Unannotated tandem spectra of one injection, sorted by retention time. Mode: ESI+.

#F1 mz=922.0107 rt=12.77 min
301.1491 6
498.2158 3
622.0284 12
644.0111 5
690.7858 4
705.9933 4
734.4001 3
767.7150 3
888.7975 3
922.0119 100

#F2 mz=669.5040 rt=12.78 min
321.0007 6
478.0005 6
540.0020 18
542.0049 7
582.0252 7
602.0235 65
603.0294 18
622.0300 100
623.0320 16
648.9899 8

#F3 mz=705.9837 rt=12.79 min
575.2245 7
602.0237 84
603.0267 17
622.0165 26
644.0156 100
645.0270 20
677.9799 8
685.9788 12
703.9823 9
705.9855 45

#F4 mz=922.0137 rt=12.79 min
183.0533 6
301.1387 12
312.9564 5
355.0797 4
406.3210 5
622.0268 25
632.9606 6
729.9370 8
785.7417 5
922.0110 100

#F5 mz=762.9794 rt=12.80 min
540.0122 16
602.0236 33
622.0300 20
677.9628 55
695.9725 100
696.9880 19
705.9790 16
720.9579 15
721.9469 32
739.9609 53

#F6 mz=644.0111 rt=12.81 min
455.9869 7
518.0054 9
542.0013 6
582.0189 18
602.0238 100
603.0205 13
622.0287 8
637.9777 9
639.9764 13
644.0123 78

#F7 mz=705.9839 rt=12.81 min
487.0533 8
582.0194 9
602.0195 42
603.0222 8
622.0287 32
623.0511 12
644.0170 100
645.0116 12
685.9805 11
705.9826 25

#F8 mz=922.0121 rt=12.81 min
235.9049 6
301.1411 6
502.2249 6
533.1068 5
622.0201 16
705.9869 8
790.9860 5
816.0392 5
882.6037 5
922.0170 100

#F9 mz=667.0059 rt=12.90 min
477.9804 6
520.0103 5
540.0035 25
558.0200 4
582.0211 6
602.0281 28
622.0276 100
623.0284 7
648.9855 4
649.5071 5

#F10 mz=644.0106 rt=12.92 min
518.0099 9
540.0042 10
582.0182 13
602.0262 100
603.0256 21
604.0388 7
622.0260 8
637.9832 8
639.9745 11
644.0104 40

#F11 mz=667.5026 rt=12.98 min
359.2679 6
477.9888 6
519.9911 6
540.0024 19
602.0253 52
622.0292 100
623.0409 12
624.0331 7
638.9850 10
641.4978 6

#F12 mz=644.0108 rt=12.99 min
455.9799 10
518.0029 18
538.0145 9
540.0103 17
562.0245 9
602.0215 100
603.0352 15
622.0250 10
639.9626 9
644.0129 64

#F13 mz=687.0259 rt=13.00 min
477.9951 10
519.9969 15
540.0027 96
582.0111 14
602.0236 100
603.0201 12
622.0364 20
648.9858 10
649.9941 9
675.9559 11

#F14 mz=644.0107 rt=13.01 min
455.9876 7
518.0018 10
519.9985 10
539.0063 7
582.0122 18
583.0186 7
602.0232 100
603.0216 13
639.9705 7
644.0119 83

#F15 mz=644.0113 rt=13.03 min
248.9824 9
477.9890 10
517.9936 12
540.0058 12
562.0194 19
582.0150 19
602.0190 100
603.0322 14
637.9681 8
644.0078 87

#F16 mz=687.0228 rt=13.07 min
455.9836 16
477.9849 11
499.9933 11
540.0045 75
582.0186 14
602.0259 100
622.0310 13
638.9895 11
648.9867 12
685.4450 11

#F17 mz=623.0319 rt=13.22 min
393.9702 24
413.9756 15
415.9726 13
455.9875 20
475.9930 25
477.9900 42
540.0059 99
541.0077 12
558.0171 35
623.0325 100

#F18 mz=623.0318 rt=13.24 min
331.9536 12
393.9702 23
413.9775 16
415.9722 12
455.9863 19
475.9933 24
477.9895 37
540.0059 100
558.0161 33
623.0320 93

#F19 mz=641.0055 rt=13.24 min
333.9401 4
413.9776 4
467.1280 4
517.9957 6
521.9946 6
540.0169 8
601.9318 5
602.0179 100
603.0256 25
640.9990 26

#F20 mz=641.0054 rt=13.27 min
455.9538 4
455.9919 4
540.0026 9
562.0234 5
582.0056 7
602.0218 100
603.0309 20
622.0282 8
637.9819 4
641.0052 6

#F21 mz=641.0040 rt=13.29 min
457.9811 7
522.5971 5
539.9967 8
562.0045 5
582.0195 10
602.0244 100
603.0246 24
622.0453 7
637.9747 9
641.0114 17

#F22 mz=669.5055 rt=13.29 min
178.0343 6
520.0136 5
539.9963 14
567.9445 5
602.0292 26
622.0311 100
623.0368 18
638.9702 11
641.0134 8
653.9647 6

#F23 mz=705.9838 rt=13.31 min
540.0141 7
582.0228 15
593.9911 6
602.0195 47
603.0316 8
622.0212 15
644.0105 100
645.0169 20
685.9768 15
705.9896 33

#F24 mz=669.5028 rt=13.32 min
325.2948 4
477.9912 5
519.9598 4
540.0107 10
582.0117 12
602.0258 23
603.0156 7
622.0297 100
623.0261 9
624.0313 11

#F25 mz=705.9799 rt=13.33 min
467.2701 9
540.0023 14
582.0129 10
602.0236 48
603.0228 31
622.0361 17
644.0132 95
645.0023 20
686.0118 11
705.9805 100

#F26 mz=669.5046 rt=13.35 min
468.4674 5
540.0093 14
582.0098 6
602.0225 34
621.9766 6
622.0287 100
623.0259 13
624.0276 6
641.0010 7
647.9890 6

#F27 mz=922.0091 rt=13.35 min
139.0426 4
301.1388 11
304.0687 4
316.0852 3
602.0355 4
618.8251 3
644.0066 4
690.9467 3
729.9334 3
922.0112 100

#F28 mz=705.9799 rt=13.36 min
540.0131 8
581.9513 6
582.0230 15
602.0206 52
603.0197 6
644.0107 100
645.0110 22
646.0173 8
685.9711 8
705.9810 64

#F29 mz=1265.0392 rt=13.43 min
600.9813 5
615.6923 5
622.0378 9
643.9466 14
644.0098 100
645.0013 9
645.0408 14
705.2225 5
739.9887 4
876.8774 6

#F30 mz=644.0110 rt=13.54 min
130.0164 6
268.9882 7
540.0100 6
562.0261 11
582.0171 10
602.0197 59
603.0233 12
637.9814 7
641.0085 8
644.0099 100

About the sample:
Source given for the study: Trachymyrmex septentrionalis
MS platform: maXis
Material: corn flour
Extract: dichloromethane:methanol 2:1
Method: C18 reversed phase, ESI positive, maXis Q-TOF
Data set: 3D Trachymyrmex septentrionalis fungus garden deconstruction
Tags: Trachymyrmex septentrionalis, Fungus garden
Repository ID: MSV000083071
